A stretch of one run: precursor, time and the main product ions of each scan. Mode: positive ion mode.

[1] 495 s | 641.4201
VERY STRONG, 50-100%: [641.4193]
MEDIUM, 4-15%: [117.0961]
WEAK, 0-4%: [175.1364 612.9203 389.2211 447.2573 612.4161 505.3013 621.3854 117.0587 613.4187 331.1786 115.0797 622.3840 157.1254 582.0569 233.1776 563.3446 186.1270 157.1102 371.2435 581.3922]

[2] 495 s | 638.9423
VERY STRONG, 50-100%: [117.0974 612.4201]
STRONG, 15-50%: [635.7409 175.1371 612.9194 117.0589 389.2192 389.2501 447.2575 233.1769 157.1259 505.3050 635.4015 447.2986 563.3514 621.3815 331.2129 99.0864 622.3922 613.4174 313.1703 87.0488]

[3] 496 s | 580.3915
VERY STRONG, 50-100%: [389.2506 447.2942 175.1373]
STRONG, 15-50%: [117.0983 539.3078 563.3766 578.3513 99.0870 313.2005 331.2068 177.1192 371.2387 455.2730 577.3544 87.0472 513.3211 133.0909 505.3331 571.8641 545.3695 454.2676 327.1784]

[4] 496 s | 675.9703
VERY STRONG, 50-100%: [131.0756 674.4196 641.4280 641.9229 117.0951]
STRONG, 15-50%: [175.1377 477.2731 157.1276 620.0764 642.4083 233.1786 447.2980 117.0576 89.0649 157.1075 313.2075 615.7596 361.1845 103.0476 463.2912 672.4619 419.2296]

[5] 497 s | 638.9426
VERY STRONG, 50-100%: [175.1367 117.0959 612.4222 635.4324 635.9372 505.3043 389.2514 233.1789]
STRONG, 15-50%: [389.2186 612.9230 581.2444 447.2613 447.2948 613.4147 621.3882 331.2136 563.3409 157.1270 313.2018 635.7403 117.0585 87.0510]

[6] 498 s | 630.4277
VERY STRONG, 50-100%: [447.2603 117.0958 117.0594 99.0863 621.3907 175.1367 563.3460 627.4044]
STRONG, 15-50%: [389.2148 313.2027 505.3110 233.1776 175.0992 115.0810 627.4650 157.1294 627.9031 331.2125 628.4674 506.2981 389.2581 549.3654]

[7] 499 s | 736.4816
VERY STRONG, 50-100%: [736.4804]
MEDIUM, 4-15%: [117.0963 175.1371]
WEAK, 0-4%: [447.2960 637.3732 695.4157 233.1788 157.1076 313.2028 103.0451 389.2540 463.2559 505.3356 347.1703 186.1284 405.2102 331.2117 521.2979 579.3398 115.0806 255.1573 133.0903]

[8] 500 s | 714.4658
VERY STRONG, 50-100%: [714.4667]
MEDIUM, 4-15%: [175.1366 117.0953]
WEAK, 0-4%: [651.3954 233.1772 535.3099 477.2684 361.1876 709.4316 186.1282 447.2946 103.0437 593.3519 419.2247 505.3393 685.4683 157.1269 99.0866 389.2535 115.0812 331.2120 313.2018]

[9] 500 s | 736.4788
VERY STRONG, 50-100%: [736.4790]
MEDIUM, 4-15%: [117.0956 175.1380]
WEAK, 0-4%: [695.4221 157.1094 313.2004 186.1286 447.2986 389.2530 233.1786 463.2550 579.3400 637.3746 563.3799 215.1477 405.2122 103.0448 108.0922 99.0853 707.4736 115.0804 371.2402]

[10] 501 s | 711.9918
VERY STRONG, 50-100%: [117.0960 175.1371]
STRONG, 15-50%: [233.1780 593.3531 157.1073 709.4350 419.2304 651.3951 99.0848 157.1273 477.2681 389.2536 103.0441 313.2019 361.1851 115.0797 87.0496 708.4713 535.3083 447.2914 685.4721 186.1276]

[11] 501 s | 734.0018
VERY STRONG, 50-100%: [117.0957 175.1372 730.4916]
STRONG, 15-50%: [233.1786 389.2515 447.2938 157.1255 157.1088 637.3754 115.0796 695.4203 730.9880 103.0444 405.2173 186.1272 99.0856 521.2957 313.2034 108.0913 463.2508 729.9965 331.2109]

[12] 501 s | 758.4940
VERY STRONG, 50-100%: [758.4915]
MEDIUM, 4-15%: [117.0960 175.1366 233.1795 739.4451 157.1086 186.1268 681.4000]
WEAK, 0-4%: [565.3222 331.2103 389.2545 623.3571 447.2940 505.3365 333.1556 507.2787 87.0501 103.0428 391.1967 99.0856 729.4839 131.0754]

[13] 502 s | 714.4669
VERY STRONG, 50-100%: [714.4664]
MEDIUM, 4-15%: [117.0964 175.1375]
WEAK, 0-4%: [651.3958 709.4350 535.3112 389.2548 477.2668 186.1283 447.2936 419.2256 233.1779 593.3494 361.1846 103.0454 157.1090 255.1608 313.2029 81.0373 99.0859 505.3299 147.0705]

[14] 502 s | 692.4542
VERY STRONG, 50-100%: [692.4529]
MEDIUM, 4-15%: [117.0960 175.1366]
WEAK, 0-4%: [549.3275 665.4099 491.2824 389.2556 607.3683 433.2411 103.0447 233.1768 447.2913 186.1287 375.2015 161.0852 331.2123 505.3372 313.2004 115.0812 215.1480 157.1089 99.0855]

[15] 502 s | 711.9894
VERY STRONG, 50-100%: [117.0965 175.1372 708.4802]
STRONG, 15-50%: [709.4532 233.1792 593.3524 389.2527 103.0453 477.2653 99.0847 419.2280 186.1283 651.3920 535.3087 115.0800 447.2919 157.1275 709.1317 147.0689 157.1049 313.2041 708.9828]

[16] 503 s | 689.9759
VERY STRONG, 50-100%: [175.1378 117.0955]
STRONG, 15-50%: [233.1797 447.2968 491.2838 433.2425 389.2524 186.1293 115.0809 663.4501 103.0434 607.3694 375.2016 665.4185 157.1261 331.2140 157.1087 549.3314 630.0798 108.0914 663.9503 99.0871]

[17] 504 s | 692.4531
VERY STRONG, 50-100%: [692.4523]
MEDIUM, 4-15%: [175.1366]
WEAK, 0-4%: [117.0952 389.2538 103.0446 607.3690 186.1289 665.4140 433.2391 447.2954 375.2026 491.2843 157.1071 331.2117 87.0504 549.3267 233.1784 505.3389 663.4553 663.9514 99.0853 157.1287]

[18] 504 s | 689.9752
VERY STRONG, 50-100%: [117.0960 175.1366]
STRONG, 15-50%: [389.2534 233.1770 491.2855 686.4661 663.4466 103.0449 665.4102 157.1072 433.2408 375.2008 607.3642 549.3245 686.9621 99.0854 447.2939 313.2010 161.0874 115.0795 505.3354 291.2206]

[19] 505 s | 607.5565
VERY STRONG, 50-100%: [369.3542]
STRONG, 15-50%: [370.3573 117.0961]
MEDIUM, 4-15%: [285.2603 205.1991 203.1814 257.2305 243.2150 123.1214 175.1424 189.1663 109.1077 389.2548 135.1220 163.1527 606.0496 217.1977 447.2914 191.1844 149.1366 179.1835 229.1993]

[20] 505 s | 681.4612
VERY STRONG, 50-100%: [679.4375 679.7722]
STRONG, 15-50%: [175.1359 665.4099 433.2431 117.0965 678.9395 99.0859 115.0808 549.3252 678.4236 491.2789 103.0442 607.3658 679.1029 87.0515 233.1736 651.4322]
MEDIUM, 4-15%: [108.0900 678.4816 157.1232 620.0763]

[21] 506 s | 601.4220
VERY STRONG, 50-100%: [117.0956 505.3349 389.2531 447.2963]
STRONG, 15-50%: [175.1363 313.1993 597.3437 331.2106 481.2679 115.0813 255.1631 513.3120 157.1268 564.3770 563.3812 426.2560 157.1089 371.2361 599.4234 429.2877 455.2663 445.2810]

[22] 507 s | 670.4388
VERY STRONG, 50-100%: [670.4382]
MEDIUM, 4-15%: [117.0957 175.1357]
WEAK, 0-4%: [389.2188 641.4380 621.3802 157.1080 389.2540 117.0592 233.1781 186.1289 447.2565 447.2963 505.3326 505.3043 563.3411 313.2018 331.1753 115.0803 641.9418 99.0852 642.4409]

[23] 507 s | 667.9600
VERY STRONG, 50-100%: [665.0974 117.0955 665.4338 664.7621 175.1353 641.9378 233.1767]
STRONG, 15-50%: [389.2178 447.2945 505.2971 117.0606 447.2528 664.4438 313.1989 157.1255 563.3392 665.7656 621.3785 641.4390 115.0813 331.2108 99.0839]

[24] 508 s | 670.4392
VERY STRONG, 50-100%: [670.4369]
MEDIUM, 4-15%: [117.0959]
WEAK, 0-4%: [175.1361 641.4348 389.2502 447.2528 641.9387 389.2183 563.3380 621.3843 117.0595 447.2933 157.1071 505.3154 255.1611 331.2081 313.2005 642.4399 233.1766 186.1267 448.2964 157.1273]

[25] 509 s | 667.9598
VERY STRONG, 50-100%: [665.0971 665.4370 664.7610]
STRONG, 15-50%: [175.1357 117.0962 665.7657 664.4435 641.9384 505.2962 447.2627 621.3794 641.4371 117.0593 664.9505 157.1080 157.1246 115.0802 389.2551 389.2146 563.3372 233.1777 175.0998]

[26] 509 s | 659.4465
VERY STRONG, 50-100%: [117.0962 175.1368 389.2179]
STRONG, 15-50%: [505.2979 563.3505 117.0591 447.2604 99.0846 621.3823 157.1297 133.0909 233.1788 313.2040 371.2093 177.1166 564.3502 175.1011 448.2583 87.0499 349.1922 115.0794 147.1050]

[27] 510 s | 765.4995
VERY STRONG, 50-100%: [765.4986]
MEDIUM, 4-15%: [175.1369 117.0953 389.2519]
WEAK, 0-4%: [186.1277 463.2533 405.2108 157.1089 695.4188 637.3744 233.1772 579.3345 103.0439 447.2975 753.4587 157.1253 331.2092 696.4243 313.2019 99.0849 521.2976 215.1492]

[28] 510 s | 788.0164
VERY STRONG, 50-100%: [788.0139]
MEDIUM, 4-15%: [117.0956 175.1372 739.4451 447.2950]
WEAK, 0-4%: [233.1771 157.1082 157.1262 623.3600 391.1964 186.1288 389.2511 99.0854 681.4015 565.3198 563.3781 115.0804 449.2411 215.1473 313.2019 505.3329 682.4114]

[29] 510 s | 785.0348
VERY STRONG, 50-100%: [175.1366 117.0954 781.5297]
STRONG, 15-50%: [781.0246 447.2904 233.1796 782.0281 99.0857 157.1096 623.3616 87.0500 739.4408 565.3195 389.2540 681.4090 115.0798 186.1293 103.0426 108.0913 158.0782 505.3336 333.1526]

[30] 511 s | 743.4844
VERY STRONG, 50-100%: [743.4855]
MEDIUM, 4-15%: [117.0958 175.1375]
WEAK, 0-4%: [651.3931 447.2923 233.1788 709.4342 477.2682 535.3091 389.2532 157.1257 186.1282 157.1089 419.2242 103.0447 115.0808 563.3785 505.3350 371.2441 593.3524 361.1852 331.2101]

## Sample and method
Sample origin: Mus musculus
Mass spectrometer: impact
Extract: 50% methanol
Method: LC-MS C18 positive ESI, maXis Impact
Health: Chagas disease (infected)
Material: feces
Latitude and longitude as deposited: 32.84 N, 117.26 W
Time: day 7 post-infection
Infection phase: post
Treatment: Trypanosoma cruzi infection (CL+Luc)
Tags: Chagas, fecal, Trypanosoma cruzi
